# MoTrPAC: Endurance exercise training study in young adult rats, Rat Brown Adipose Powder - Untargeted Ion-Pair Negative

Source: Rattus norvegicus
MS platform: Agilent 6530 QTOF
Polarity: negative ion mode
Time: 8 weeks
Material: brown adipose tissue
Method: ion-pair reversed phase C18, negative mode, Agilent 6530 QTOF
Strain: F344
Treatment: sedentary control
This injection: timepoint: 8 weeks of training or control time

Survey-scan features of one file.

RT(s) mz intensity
824 782.055 2.1e3
825 659.024 3.4e3
825 615.014 3.4e3
825 772.049 3.0e3
825 798.054 3.0e3
825 626.028 2.8e3
825 698.038 2.7e3
825 533.005 2.7e3
825 790.052 2.6e3
825 668.040 2.3e3
826 776.051 3.1e3
826 673.022 3.0e3
826 829.053 2.5e3
826 836.060 2.1e3
826 391.289 2.1e3
827 838.543 8.5e3
827 231.943 7.5e3
827 525.343 5.8e3
827 141.017 4.9e3
827 515.314 4.7e3
827 796.496 4.4e3
827 621.360 4.1e3
827 782.481 4.0e3
827 834.056 2.7e3
827 734.052 2.6e3
827 724.045 2.6e3
828 601.015 3.1e3
828 712.412 2.9e3
828 732.042 2.8e3
828 766.060 2.8e3
828 445.302 2.4e3
829 812.040 2.6e3
829 62.987 2.5e3
830 510.267 5.9e3
830 532.248 3.9e3
830 964.268 3.7e3
830 809.041 2.6e3
830 764.041 2.3e3
830 718.034 2.2e3
830 583.009 2.1e3
831 701.023 3.6e3
831 988.268 2.8e3
831 714.031 2.4e3
831 816.052 2.4e3
833 496.305 5.8e3
833 648.022 2.7e3
833 551.005 2.1e3
834 287.121 9.9e3
834 1081.718 8.7e3
834 1166.696 7.2e3
834 1038.020 4.4e3
834 280.159 4.0e3
834 467.287 2.5e3
834 395.148 2.2e3
835 475.284 8.3e3
835 572.311 2.4e3
836 471.263 5.3e3
836 953.043 5.0e3
839 225.915 3.0e3
839 100.930 2.8e3
839 759.005 2.2e3
842 558.248 5.0e3
842 728.191 2.5e3
842 668.992 2.4e3
843 395.133 2.1e3
844 954.208 2.2e3
845 115.916 3.2e3
845 467.266 3.1e3
845 1004.996 2.4e3
846 1081.668 1.1e4
846 1054.994 3.0e3
846 1077.005 2.8e3
846 1141.013 2.7e3
846 1057.011 2.6e3
847 789.157 4.2e3
847 1133.007 3.0e3
847 472.240 2.8e3
847 1152.026 2.3e3
847 949.003 2.2e3
848 704.186 6.5e3
848 1039.000 3.6e3
848 1177.011 3.1e3
848 1061.001 3.0e3
848 1037.007 2.9e3
848 1029.013 2.4e3
848 950.991 2.4e3
848 989.004 2.2e3
848 979.007 2.2e3
848 976.996 2.1e3
849 534.236 1.0e4
849 316.907 8.1e3
849 243.183 4.7e3
849 446.289 4.4e3
849 874.129 4.1e3
849 1129.015 4.0e3
849 1161.001 3.7e3
849 619.210 3.7e3
849 1134.998 3.7e3
849 1094.999 3.5e3
849 1193.003 3.5e3
849 1138.999 3.5e3
849 1114.999 3.4e3
849 415.334 3.2e3
849 1032.992 3.1e3
849 1066.993 3.0e3
849 959.101 2.7e3
849 449.263 2.7e3
849 1010.983 2.3e3
849 447.295 2.2e3
850 1156.998 3.8e3
850 1191.002 3.6e3
850 1068.995 3.5e3
850 1162.994 3.4e3
850 1106.998 3.3e3
850 1132.997 3.2e3
850 1142.998 3.2e3
850 1092.995 3.2e3
850 1146.994 3.1e3
850 1076.993 3.1e3
850 1164.998 3.0e3
850 1056.993 2.7e3
850 1016.994 2.6e3
850 992.988 2.5e3
850 918.983 2.4e3
850 131.939 2.2e3
851 1153.006 3.7e3
851 1197.018 3.5e3
851 998.995 2.6e3
851 1020.998 2.5e3
851 1190.024 2.5e3
851 1138.028 2.4e3
851 1174.025 2.4e3
851 984.995 2.2e3
851 1102.019 2.2e3
852 1118.995 3.6e3
852 1172.994 3.5e3
852 1145.001 3.4e3
852 1148.999 3.3e3
852 1179.002 3.3e3
852 1126.996 3.3e3
852 1108.999 3.3e3
852 1158.999 3.2e3
852 1046.993 3.1e3
852 1020.989 2.9e3
852 1040.992 2.8e3
852 1080.011 2.5e3
852 1124.148 2.1e3
852 926.988 2.1e3
853 952.996 5.1e3
853 694.926 4.6e3
853 1165.010 3.7e3
853 1104.997 3.7e3
853 1147.011 3.6e3
853 1175.002 3.6e3
853 1188.996 3.5e3
853 1177.001 3.4e3
853 1016.252 3.2e3
853 1012.988 3.0e3
853 1048.994 3.0e3
853 1044.993 2.9e3
853 1134.023 2.9e3
853 1022.994 2.9e3
853 1030.992 2.5e3
853 990.988 2.4e3
853 1160.024 2.4e3
853 528.449 2.3e3
853 295.125 2.2e3
854 132.919 5.1e3
854 283.123 4.6e3
854 1110.998 3.9e3
854 1185.002 3.7e3
854 1090.993 3.6e3
854 980.984 3.6e3
854 1150.998 3.5e3
854 1120.997 3.4e3
854 1181.003 3.4e3
854 1124.996 3.4e3
854 1004.004 3.3e3
854 1024.990 3.3e3
854 1195.004 3.3e3
854 1112.998 3.2e3
854 1088.983 3.2e3
854 1053.000 3.2e3
854 1103.002 3.2e3
854 1096.993 3.2e3
854 1062.995 3.1e3
854 1082.998 3.1e3
854 553.277 3.0e3
854 1028.991 3.0e3
854 1058.991 2.9e3
854 1014.990 2.9e3
854 1050.995 2.8e3
854 1034.996 2.8e3
854 976.977 2.5e3
854 966.002 2.5e3
854 938.985 2.3e3
854 974.988 2.2e3
854 956.989 2.2e3
854 950.978 2.2e3
855 1169.002 3.7e3
